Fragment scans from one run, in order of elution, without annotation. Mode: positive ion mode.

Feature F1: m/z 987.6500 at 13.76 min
-----
90.0628: 10
117.0909: 6
121.0646: 14
131.0697: 13
133.0855: 100
134.0892: 12
147.0800: 16
149.0959: 6
163.1104: 4
165.0895: 7
175.0958: 5
177.1116: 13
178.1122: 3
193.1213: 5
234.9691: 3
247.2051: 40
248.2085: 17
291.2318: 36
292.2341: 22
422.6868: 3
482.7438: 3
981.0420: 3
-----

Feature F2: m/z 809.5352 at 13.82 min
-----
121.0645: 13
131.0700: 13
133.0856: 100
146.9814: 5
147.0800: 14
149.0955: 6
163.1115: 6
165.0907: 18
175.0961: 9
177.1119: 23
184.0730: 51
185.0763: 4
191.1056: 5
193.1222: 6
209.1173: 7
211.1317: 4
221.1370: 3
247.2050: 43
273.2213: 7
289.2522: 5
291.2311: 70
335.2573: 3
-----

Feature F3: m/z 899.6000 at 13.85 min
-----
90.0632: 15
121.0645: 14
131.0705: 13
133.0855: 100
134.0894: 13
137.8477: 5
147.0798: 9
149.0959: 8
165.0909: 10
175.0961: 8
177.1112: 7
196.1635: 5
247.2047: 31
248.2090: 21
273.2220: 6
291.2315: 41
292.2346: 32
390.4037: 5
520.7188: 5
581.7538: 5
743.6118: 5
828.0316: 5
-----

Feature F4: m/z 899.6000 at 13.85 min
-----
838.7354: 10
839.5977: 92
840.2676: 3
881.6660: 3
882.5892: 100
883.3795: 3
-----

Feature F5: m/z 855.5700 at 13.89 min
-----
90.0630: 8
117.0907: 6
121.0645: 19
131.0701: 12
133.0855: 100
134.0888: 14
135.0799: 4
147.0800: 11
149.0958: 7
163.1109: 5
165.0906: 11
175.0966: 8
177.1119: 18
191.1068: 5
193.1227: 4
209.1164: 5
247.2049: 37
248.2080: 22
273.2195: 4
274.2238: 5
291.2312: 46
292.2345: 27
-----

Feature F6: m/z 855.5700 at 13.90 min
-----
793.5830: 3
794.6262: 19
795.5530: 100
796.2311: 5
837.5729: 59
838.5598: 83
839.2403: 3
-----

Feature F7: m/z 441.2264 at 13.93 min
-----
119.0679: 100
133.0096: 8
145.0609: 8
171.0484: 5
243.0792: 18
315.1848: 7
321.1451: 50
367.2142: 10
381.2226: 5
385.1979: 6
395.2505: 4
397.1999: 8
403.3291: 4
405.3021: 4
413.2226: 2
422.4211: 4
423.3145: 33
424.3150: 22
432.6552: 6
441.2278: 2
-----

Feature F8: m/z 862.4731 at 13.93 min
-----
114.8757: 25
122.0333: 24
144.9067: 28
184.0728: 100
187.9601: 24
207.9973: 51
228.9449: 30
233.0181: 26
255.2051: 28
308.9348: 27
414.2918: 28
416.0066: 25
419.2540: 26
449.9630: 24
481.0189: 35
495.6597: 30
666.1370: 27
713.2765: 32
-----

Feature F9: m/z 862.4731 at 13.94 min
-----
677.5016: 7
726.5266: 3
775.6575: 3
827.4546: 100
844.4907: 9
845.5256: 8
-----

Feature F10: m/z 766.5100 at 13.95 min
-----
103.0387: 6
121.0646: 15
131.0701: 10
133.0856: 100
134.0890: 8
147.0800: 13
149.0956: 6
163.1115: 5
165.0906: 17
175.0962: 5
177.1118: 17
184.0730: 78
191.1059: 5
209.1168: 5
247.2050: 42
248.2089: 9
273.2206: 5
289.2518: 4
291.2313: 54
292.2346: 18
339.2891: 9
625.5177: 8
-----

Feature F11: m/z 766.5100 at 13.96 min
-----
625.5429: 13
705.6804: 7
706.5119: 71
749.4762: 100
750.2273: 4
-----

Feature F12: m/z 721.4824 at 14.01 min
-----
121.0645: 25
122.0737: 3
124.9991: 4
131.0696: 5
133.0856: 61
147.0798: 20
149.0960: 4
163.1106: 5
165.0908: 16
175.0975: 3
177.1118: 11
180.8161: 3
184.0729: 100
185.0767: 15
247.2050: 47
291.2314: 48
308.0604: 3
474.8559: 3
483.6750: 3
505.6819: 3
677.3016: 3
695.7540: 3
-----

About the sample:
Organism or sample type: Homo sapiens
Instrument: LTQ Orbitrap Velos
Preparation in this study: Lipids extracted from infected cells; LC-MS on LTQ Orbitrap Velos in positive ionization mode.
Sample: dose: MOI 5; material: cells; treatment: icSARS-CoV infection; strain: 2B4; time: 12 h post-infection; method: lipidomics, positive ionization, LTQ Orbitrap Velos
Data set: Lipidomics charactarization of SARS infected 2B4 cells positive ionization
